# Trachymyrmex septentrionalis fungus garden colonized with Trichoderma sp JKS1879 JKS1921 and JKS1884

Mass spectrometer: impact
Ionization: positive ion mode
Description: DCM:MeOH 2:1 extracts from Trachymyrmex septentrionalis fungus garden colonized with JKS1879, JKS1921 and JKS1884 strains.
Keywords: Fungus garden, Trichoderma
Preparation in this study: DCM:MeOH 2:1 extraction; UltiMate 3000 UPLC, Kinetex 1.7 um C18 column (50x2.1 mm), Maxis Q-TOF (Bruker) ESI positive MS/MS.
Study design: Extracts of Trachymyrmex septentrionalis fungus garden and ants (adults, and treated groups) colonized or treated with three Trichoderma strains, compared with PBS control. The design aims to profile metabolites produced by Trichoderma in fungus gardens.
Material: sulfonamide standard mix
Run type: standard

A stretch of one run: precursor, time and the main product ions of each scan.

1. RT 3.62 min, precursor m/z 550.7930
m/z (Th): 136.0800 155.0834 183.1488 184.1594 186.1002 213.0810 228.1343 230.1134 235.1439 236.1625 245.1278 261.1312 264.1437 329.1886 336.0601 337.2159 338.2206 342.1910 365.2150 366.2357 399.2001 434.5163
Abundance: 23 10 8 5 6 15 6 100 9 6 15 7 7 5 5 12 8 5 13 7 9 5

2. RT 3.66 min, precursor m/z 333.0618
m/z (Th): 154.0597 156.0806 176.0142 185.0657 198.0173 212.0190 214.0894 230.0507 237.0838 248.0615 250.0066 306.0652 313.0878 331.2184 333.0638
Abundance: 5 11 5 3 4 5 3 5 4 5 4 4 4 4 100

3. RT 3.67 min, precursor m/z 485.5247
m/z (Th): 108.0468 156.0150 156.0815 157.0804 168.0109 173.0797 218.0233 245.1068 311.0347 311.0815 312.0811 348.9945 349.0260 355.0361 367.0330 370.0236 384.8240 385.0478 386.0499 387.0449 403.0640 408.0635
Abundance: 7 14 14 3 3 3 6 10 3 53 12 3 15 6 10 5 3 100 24 14 8 4

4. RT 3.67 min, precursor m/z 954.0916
m/z (Th): 259.0080 311.0782 333.0641 334.0682 335.0771 353.1002 355.0344 356.0452 385.0383 609.0658 626.1237 643.1256 645.0407 659.0986 660.0909 681.0817 737.0219 920.0444
Abundance: 4 25 100 17 4 5 9 10 6 4 4 13 4 7 7 5 5 5

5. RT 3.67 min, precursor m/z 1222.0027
m/z (Th): 156.0794 268.1593 311.0787 311.1032 332.9935 333.0634 335.0590 355.0547 724.9413 764.8660 851.5698 879.0473 908.9820 1119.0044 1129.5699 1222.0048
Abundance: 5 9 9 8 5 100 10 8 5 5 5 8 5 5 6 28

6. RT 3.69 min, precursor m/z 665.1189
m/z (Th): 120.0613 120.0842 156.0787 311.0945 312.0746 332.2271 333.0645 351.1389 353.1928 355.0433 356.0486 367.0446 367.2696 385.0404 413.9914 528.0840 551.3286 602.0204 622.0288 659.1130
Abundance: 4 4 9 8 5 4 13 4 5 100 19 4 4 30 5 4 5 8 7 5

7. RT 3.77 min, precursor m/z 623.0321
m/z (Th): 125.9953 269.9374 287.9478 289.9430 291.9384 331.9528 333.9488 351.9591 353.9556 393.9698 395.9658 413.9764 415.9721 455.9883 457.9840 475.9938 477.9892 478.9882 540.0054 541.0090 558.0163 623.0323
Abundance: 4 4 4 8 4 12 4 8 5 22 4 15 14 20 7 23 39 4 100 13 33 88

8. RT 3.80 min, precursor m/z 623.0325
m/z (Th): 269.9362 287.9470 289.9425 290.9281 291.9382 331.9542 333.9508 351.9588 353.9550 393.9700 395.9663 413.9770 415.9726 455.9878 457.9834 475.9930 477.9887 478.9873 540.0052 541.0088 558.0162 623.0320
Abundance: 4 5 7 5 4 11 4 9 4 21 4 14 13 19 6 21 41 5 97 12 33 100

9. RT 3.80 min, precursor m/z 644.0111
m/z (Th): 168.0034 170.0108 177.1022 244.9396 355.0460 367.0159 425.0933 441.0103 518.0004 538.0025 540.0029 563.3685 582.0142 597.9634 602.0252 603.0234 603.8877 617.9702 622.1772 637.9789 639.9634 644.0134
Abundance: 7 7 6 6 6 6 7 7 10 8 9 8 12 10 100 10 7 11 7 7 9 95

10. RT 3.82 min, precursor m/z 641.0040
m/z (Th): 128.0833 175.0322 217.1368 246.9541 318.1124 366.0966 387.0494 412.9951 446.9177 455.9819 490.9875 520.0255 538.0123 540.0082 562.0105 563.0130 582.0134 602.0239 602.9619 603.0363 621.2645 638.0115
Abundance: 4 4 4 3 4 4 4 4 4 5 5 3 5 9 4 4 10 100 4 17 4 4

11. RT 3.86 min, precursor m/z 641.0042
m/z (Th): 254.9638 295.1951 316.8163 354.0086 455.9809 499.0022 518.0057 534.9556 537.9661 539.9901 562.0110 581.9996 593.5750 597.9597 602.0217 603.0237 604.0220 604.1269 611.1740 621.3376 622.0186 640.9992
Abundance: 4 6 5 4 4 4 5 4 5 6 7 6 6 5 100 22 4 4 4 4 4 23

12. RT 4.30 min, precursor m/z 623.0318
m/z (Th): 269.9369 289.9425 290.9289 331.9531 351.9589 353.9548 373.9630 393.9706 395.9662 413.9781 415.9708 455.9859 457.9827 475.9937 477.9891 478.9895 540.0059 541.0094 558.0158 559.0206 623.0319
Abundance: 4 5 4 10 8 4 4 22 4 13 15 17 6 19 39 5 99 13 30 4 100

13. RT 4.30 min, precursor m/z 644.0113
m/z (Th): 176.9293 191.9636 233.1348 248.9314 248.9873 266.9131 278.1895 279.1949 316.9487 393.9691 437.1208 455.9709 457.0050 518.0210 538.0714 540.0144 582.0179 582.8689 602.0191 603.0302 639.9718 644.0066
Abundance: 8 7 32 7 8 7 100 28 6 15 6 9 6 7 6 9 14 6 51 16 9 45

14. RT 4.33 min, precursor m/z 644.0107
m/z (Th): 103.0602 117.0635 125.9962 228.9390 233.1317 234.1346 278.1920 279.1943 331.2404 374.9861 395.9572 476.0011 505.0375 518.0190 540.0281 564.0172 582.0274 602.0273 603.0266 637.9789 639.9849 644.0135
Abundance: 6 9 9 5 17 5 100 32 5 6 6 6 6 6 6 5 8 50 11 6 5 36

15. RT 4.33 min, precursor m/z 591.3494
m/z (Th): 105.0742 117.0728 191.0887 233.1331 234.1360 278.1905 279.1939 280.1985
Abundance: 3 3 3 26 4 100 23 2

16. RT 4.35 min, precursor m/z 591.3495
m/z (Th): 155.0882 191.0880 233.1309 234.1283 278.1902 279.1938 280.1968
Abundance: 2 4 27 3 100 24 2

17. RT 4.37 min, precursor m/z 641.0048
m/z (Th): 231.0537 254.9944 288.1616 300.0790 316.9698 345.1481 367.2427 434.8054 457.9773 495.2166 506.2677 540.0286 582.0165 585.7407 602.0226 603.0275 623.0327 631.5036 640.9993
Abundance: 4 3 5 4 4 3 4 4 4 4 3 4 7 4 100 21 3 4 11

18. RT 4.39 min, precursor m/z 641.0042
m/z (Th): 143.9369 251.0037 254.9479 318.0208 324.8630 325.1854 355.1187 355.8338 410.9547 476.9677 478.0048 538.0147 542.0081 602.0209 603.0151 621.0005 641.0080
Abundance: 5 7 5 5 7 6 6 5 5 5 5 5 9 100 16 5 17

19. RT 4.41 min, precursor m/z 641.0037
m/z (Th): 170.1037 214.9470 221.1457 286.9333 331.2115 346.1101 387.0380 455.9791 510.0239 540.0118 542.0213 550.8416 558.9202 578.0320 582.0191 602.0224 603.0325 640.9948
Abundance: 5 5 7 5 5 5 5 6 5 11 8 6 5 5 15 100 20 17

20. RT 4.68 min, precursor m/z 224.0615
m/z (Th): 114.9494 162.0417 166.9920 167.9969 177.0717 183.9945 190.9283 207.0355 209.0120 213.9903
Abundance: 34 32 82 43 32 30 35 100 79 32

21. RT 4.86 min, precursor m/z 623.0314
m/z (Th): 269.9365 287.9475 289.9436 290.9279 329.9558 331.9521 333.9478 351.9585 353.9541 393.9695 395.9657 413.9751 415.9709 455.9858 457.9837 475.9926 477.9882 478.9898 540.0057 541.0084 558.0169 623.0322
Abundance: 4 4 7 4 4 13 4 10 5 22 5 14 15 20 8 22 38 4 100 10 34 93

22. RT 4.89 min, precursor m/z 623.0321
m/z (Th): 125.9944 269.9377 287.9482 289.9447 331.9524 333.9496 351.9591 353.9542 373.9656 393.9689 395.9647 413.9755 415.9720 455.9872 457.9855 475.9930 477.9887 540.0059 541.0081 558.0154 559.0200 623.0327
Abundance: 4 4 4 6 13 4 8 5 4 24 4 15 16 21 6 21 41 100 12 35 5 95

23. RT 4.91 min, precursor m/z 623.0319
m/z (Th): 269.9367 289.9428 329.9565 331.9538 351.9596 353.9539 393.9691 395.9680 413.9760 415.9727 455.9876 457.9828 475.9918 477.9889 478.9846 540.0058 541.0085 558.0161 623.0331
Abundance: 4 7 4 9 10 5 19 4 14 13 19 7 21 40 4 100 12 33 93

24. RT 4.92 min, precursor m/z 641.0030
m/z (Th): 131.9716 178.8960 194.8856 211.1368 233.0631 254.9049 281.1053 283.0284 290.9536 404.8254 455.9961 513.0315 540.0007 541.9742 544.8538 562.0224 564.9807 582.0187 601.9233 602.0223 603.0099 605.0300
Abundance: 7 9 7 8 7 7 8 7 7 7 9 8 8 8 8 7 7 12 9 100 12 7

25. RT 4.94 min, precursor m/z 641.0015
m/z (Th): 131.8430 179.9608 246.9911 270.9217 272.0125 327.9825 348.0146 360.0253 361.0329 435.9833 471.1796 474.4688 539.9993 582.0077 601.9288 602.0231 603.0253 618.0113 619.9901 622.0343 637.9686 641.0047
Abundance: 8 8 8 7 8 10 10 7 9 9 11 8 12 9 8 100 19 8 7 14 8 19

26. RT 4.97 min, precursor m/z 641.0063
m/z (Th): 116.9233 118.0035 183.0170 212.9375 419.1719 497.4025 502.9348 517.9955 540.0339 540.9990 582.0158 583.0133 602.0236 603.0251 623.9895
Abundance: 4 5 5 4 5 4 4 5 6 5 6 4 100 11 4

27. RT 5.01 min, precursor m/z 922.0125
m/z (Th): 217.0964 312.9648 313.9484 342.8654 463.2545 706.7042 866.4801 922.0107
Abundance: 3 4 4 4 4 3 4 100

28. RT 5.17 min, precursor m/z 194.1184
m/z (Th): 105.0694 107.0562 118.0760 135.0468 141.0619 157.0872 177.0779 182.0953 184.1161 185.1184
Abundance: 16 17 19 32 20 22 16 19 100 29

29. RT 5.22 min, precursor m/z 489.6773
m/z (Th): 268.0966 305.0809 314.0858 319.0962 328.1015 329.1040 333.1115 334.1087 342.1171 343.1201 388.1053 489.6783
Abundance: 11 2 13 9 33 3 39 4 100 10 4 10

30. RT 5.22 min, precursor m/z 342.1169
m/z (Th): 151.1101 186.8294 205.0405 216.2289 233.0325 247.0288 268.0970 269.1031 270.1097 277.0779 286.1061 287.1060 305.0722 313.1948 314.0877 316.0750 319.0834 331.2162 333.1190 334.0921 335.0865 342.1130
Abundance: 4 3 3 3 4 4 100 9 6 4 35 7 4 4 4 15 5 7 4 21 5 6

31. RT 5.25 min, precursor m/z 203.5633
m/z (Th): 121.0648 146.0838 157.0760 163.0341 166.0687 180.0173 180.9955
Abundance: 74 100 71 83 79 83 78

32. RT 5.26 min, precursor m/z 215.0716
m/z (Th): 103.0120 129.0774 134.0162 139.0358 151.0393 152.0281 158.9321 171.1197 184.1206 186.0636 190.1271 212.1106
Abundance: 11 12 13 12 10 21 12 18 35 13 14 100

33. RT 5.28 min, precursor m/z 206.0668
m/z (Th): 135.0950 148.0903 161.0622 166.0914 166.1120 169.0960 170.0926 184.1134 186.9997
Abundance: 29 36 32 33 43 42 36 100 31

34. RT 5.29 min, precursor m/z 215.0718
m/z (Th): 109.1065 111.1223 118.9960 131.0573 139.0407 146.0775 149.9473 161.9819 169.0880 198.1517 212.1046 213.0806
Abundance: 31 24 30 30 33 30 32 25 24 37 100 42

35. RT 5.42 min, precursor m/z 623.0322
m/z (Th): 289.9438 290.9278 291.9381 329.9582 331.9522 333.9507 351.9603 353.9542 393.9694 395.9662 413.9755 415.9708 455.9856 457.9828 475.9933 477.9886 478.9871 540.0046 541.0083 558.0164 559.0163 623.0316
Abundance: 6 4 4 4 11 4 10 4 23 5 14 13 23 6 23 35 5 100 12 36 4 93

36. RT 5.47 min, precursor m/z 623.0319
m/z (Th): 287.9462 289.9432 290.9274 291.9380 331.9530 333.9488 351.9577 353.9536 393.9691 395.9666 413.9759 415.9725 455.9863 457.9854 475.9929 477.9885 478.9901 540.0059 541.0082 558.0161 559.0168 623.0323
Abundance: 4 6 5 5 12 4 9 6 22 4 14 13 18 6 21 38 5 100 12 35 4 94

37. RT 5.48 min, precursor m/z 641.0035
m/z (Th): 177.0268 184.0784 214.9092 395.2562 442.2626 451.9608 455.9779 539.9929 546.9966 590.1992 602.0226 603.0214 641.0023
Abundance: 14 18 12 11 12 11 10 11 16 11 100 19 15

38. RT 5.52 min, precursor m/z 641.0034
m/z (Th): 123.0828 223.0630 279.1910 289.9781 336.1182 411.0151 517.9964 540.0011 550.8918 601.9293 602.0201 603.0400
Abundance: 13 13 15 13 42 11 11 20 11 11 100 31

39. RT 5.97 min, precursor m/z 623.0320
m/z (Th): 269.9372 289.9427 290.9254 291.9370 331.9532 351.9587 353.9544 373.9626 393.9691 395.9675 413.9758 415.9708 455.9861 457.9833 475.9921 477.9881 478.9855 540.0052 541.0088 558.0155 559.0191 623.0316
Abundance: 5 7 5 5 10 9 4 4 21 4 15 15 19 7 20 39 5 96 12 32 4 100

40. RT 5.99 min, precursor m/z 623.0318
m/z (Th): 269.9378 287.9482 289.9449 290.9286 331.9535 333.9516 351.9604 353.9549 373.9641 393.9695 413.9771 415.9724 455.9877 457.9832 475.9934 477.9891 478.9852 540.0054 541.0080 558.0166 559.0235 623.0311
Abundance: 4 5 7 4 13 5 8 5 5 24 15 13 19 7 23 43 5 100 13 34 4 90

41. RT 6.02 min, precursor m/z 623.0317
m/z (Th): 287.9477 289.9437 290.9289 291.9390 331.9530 333.9482 351.9585 353.9550 373.9648 393.9693 413.9763 415.9707 455.9861 457.9810 475.9930 477.9885 478.9844 540.0064 541.0082 558.0164 559.0165 623.0323
Abundance: 5 7 4 4 16 4 10 5 4 22 17 16 22 6 21 41 4 100 14 34 5 99

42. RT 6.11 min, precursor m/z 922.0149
m/z (Th): 106.9705 186.9123 212.8542 299.1502 301.1379 305.2361 461.9059 574.1797 642.9963 683.4046 770.0732 791.0221 825.0443 922.0152
Abundance: 4 4 4 5 6 4 5 4 4 6 4 4 4 100

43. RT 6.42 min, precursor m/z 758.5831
m/z (Th): 139.0508 184.0479 184.0740 185.0759 227.1561 239.2312 284.8482 325.2711 337.2815 350.2998 479.1500 575.5151 577.5178 603.5223 617.5774 618.5944 631.2587 644.0386
Abundance: 3 4 100 10 4 5 3 4 4 4 3 8 12 3 6 4 3 5

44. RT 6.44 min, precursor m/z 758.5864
m/z (Th): 127.0766 135.1188 149.1375 156.9534 162.9881 184.0750 185.0818 195.0077 216.0626 337.2754 342.1062 424.7910 428.9445 454.3480 497.3833 575.4991 576.4950 577.5168 603.5273 622.0234 644.0139 694.9997
Abundance: 5 5 4 5 4 100 12 5 5 5 4 5 6 6 6 9 5 24 6 5 4 5

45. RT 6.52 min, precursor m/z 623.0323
m/z (Th): 269.9368 287.9478 289.9445 290.9281 291.9406 331.9532 351.9599 353.9549 373.9637 393.9703 395.9668 413.9767 415.9731 455.9880 457.9821 475.9929 477.9894 478.9873 540.0053 541.0078 558.0161 623.0321
Abundance: 5 4 7 5 4 13 7 6 4 23 5 15 14 20 7 23 37 4 100 13 36 83

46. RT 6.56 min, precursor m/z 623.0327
m/z (Th): 269.9379 289.9421 290.9283 291.9384 329.9581 331.9527 351.9598 353.9576 393.9690 395.9630 413.9759 415.9720 455.9861 457.9813 475.9930 477.9892 478.9854 540.0057 541.0098 558.0173 559.0223 623.0324
Abundance: 5 7 5 5 5 13 9 4 24 5 15 15 22 6 24 40 5 100 13 35 5 85

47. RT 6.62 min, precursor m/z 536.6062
m/z (Th): 153.0735 174.0737 243.1396 264.1497 284.3248 285.3106 318.9894 324.2259 531.1320 534.5988 536.6103
Abundance: 4 4 7 5 10 4 4 5 4 5 100

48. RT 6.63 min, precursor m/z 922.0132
m/z (Th): 146.9873 184.0745 184.9648 299.1781 301.1363 314.3179 403.1834 547.0193 565.9642 566.1888 789.9843 802.5731 866.2816 922.0105
Abundance: 5 12 5 5 6 5 5 6 6 5 7 7 5 100

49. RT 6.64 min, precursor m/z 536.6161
m/z (Th): 102.0991 140.0715 198.9880 199.0588 232.9765 270.3102 277.1479 284.3330 288.9651 397.1187 409.1681 443.0179 503.2027 534.5831 536.6106
Abundance: 5 4 3 3 4 4 4 6 3 4 4 3 4 4 100

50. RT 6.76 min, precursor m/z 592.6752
m/z (Th): 149.0221 183.0605 197.1306 268.8766 300.2849 323.3449 592.6748
Abundance: 6 5 7 5 8 5 100

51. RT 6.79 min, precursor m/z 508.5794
m/z (Th): 201.1655 209.1531 252.9308 284.3277 304.9689 308.0874 367.8132 434.1315 508.5796
Abundance: 6 7 7 11 5 5 5 5 100

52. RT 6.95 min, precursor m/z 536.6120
m/z (Th): 138.1273 147.9826 211.0082 221.0578 239.0822 256.2664 284.3296 358.8226 360.2074 417.2781 534.5867 536.6108
Abundance: 1 1 1 1 2 2 2 1 1 1 1 100

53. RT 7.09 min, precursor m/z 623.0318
m/z (Th): 269.9377 287.9464 289.9408 290.9282 291.9386 329.9593 331.9548 351.9592 353.9548 393.9697 395.9647 413.9762 415.9716 455.9883 457.9825 475.9935 477.9885 478.9897 540.0060 541.0088 558.0162 623.0320
Abundance: 5 5 7 5 6 5 11 10 5 25 5 15 14 20 5 23 38 4 100 11 34 80

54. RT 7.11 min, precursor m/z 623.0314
m/z (Th): 125.9962 289.9425 291.9384 329.9584 331.9528 351.9608 373.9619 393.9698 395.9658 411.9813 413.9767 415.9715 455.9847 457.9825 475.9934 477.9886 478.9875 540.0054 541.0085 558.0170 559.0177 623.0317
Abundance: 4 6 6 4 11 9 5 23 4 4 16 14 19 6 23 41 4 100 11 33 4 89

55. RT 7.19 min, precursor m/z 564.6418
m/z (Th): 139.1107 211.0929 241.0963 274.0945 284.3400 300.2873 311.3023 463.3426 562.6257 564.6404
Abundance: 2 2 2 2 4 4 2 2 3 100

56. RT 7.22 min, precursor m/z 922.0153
m/z (Th): 146.9807 162.9651 184.0762 202.0781 271.1519 307.2681 417.2805 509.5684 922.0109
Abundance: 4 6 18 4 4 4 4 4 100

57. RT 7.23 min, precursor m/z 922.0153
m/z (Th): 169.1382 175.0357 184.0763 224.0999 282.2771 283.0213 288.1165 320.9819 337.2735 356.2041 454.9246 666.6387 749.5233 784.5719 789.9758 922.0056
Abundance: 5 5 17 7 10 10 6 6 6 5 5 5 5 5 6 100

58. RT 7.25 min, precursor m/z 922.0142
m/z (Th): 125.0037 140.1462 149.1371 167.9851 184.0770 206.0662 242.1585 332.9688 355.2043 397.2066 453.9674 499.3018 684.4316 712.9929 722.5503 724.0470 741.4436 766.4785 922.0124
Abundance: 5 4 4 4 11 4 4 4 7 4 4 6 4 4 4 4 4 5 100

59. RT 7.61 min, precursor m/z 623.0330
m/z (Th): 269.9380 287.9481 289.9422 290.9270 291.9377 329.9570 331.9548 333.9490 351.9601 353.9562 393.9705 413.9773 415.9726 455.9867 457.9827 475.9947 477.9878 478.9865 540.0053 541.0101 558.0179 623.0324
Abundance: 4 5 6 4 5 5 11 5 10 5 20 13 15 17 6 25 40 4 100 11 30 91

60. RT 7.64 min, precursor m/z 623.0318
m/z (Th): 269.9372 287.9467 289.9420 329.9572 331.9539 351.9591 353.9568 373.9646 393.9695 395.9665 413.9758 415.9722 455.9858 457.9817 475.9940 477.9877 478.9854 540.0059 541.0080 558.0172 559.0168 623.0320
Abundance: 5 4 7 5 14 9 5 4 21 5 16 17 20 6 26 41 5 100 11 30 5 97

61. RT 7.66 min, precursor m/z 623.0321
m/z (Th): 125.9945 269.9347 287.9488 289.9444 290.9285 291.9406 331.9549 351.9606 353.9568 373.9612 393.9700 395.9641 413.9740 415.9712 455.9867 457.9841 475.9938 477.9891 540.0060 541.0080 558.0165 623.0313
Abundance: 4 6 5 8 4 5 13 8 6 4 22 5 14 14 21 9 25 39 100 12 35 86

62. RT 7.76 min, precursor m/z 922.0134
m/z (Th): 171.1195 184.0732 214.1207 228.8801 231.1458 233.0788 335.1487 355.1926 453.3291 551.2822 601.5103 605.5449 666.6446 686.4686 723.4902 741.3874 760.4776 763.4231 782.5839 806.8780 807.5701 922.0102
Abundance: 5 31 6 5 6 5 5 7 8 5 5 6 5 5 5 5 5 6 7 6 8 100

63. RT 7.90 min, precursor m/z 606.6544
m/z (Th): 115.0803 184.0745 198.1853 207.1122 265.2632 267.2705 270.1683 282.3147 284.3269 296.3365 323.3310 340.3847 345.1716 351.9016 352.4085 426.3163 467.3647 588.6479 604.6200 604.7157 606.6562
Abundance: 2 4 3 3 3 6 3 3 2 3 10 3 2 2 2 3 4 3 4 2 100
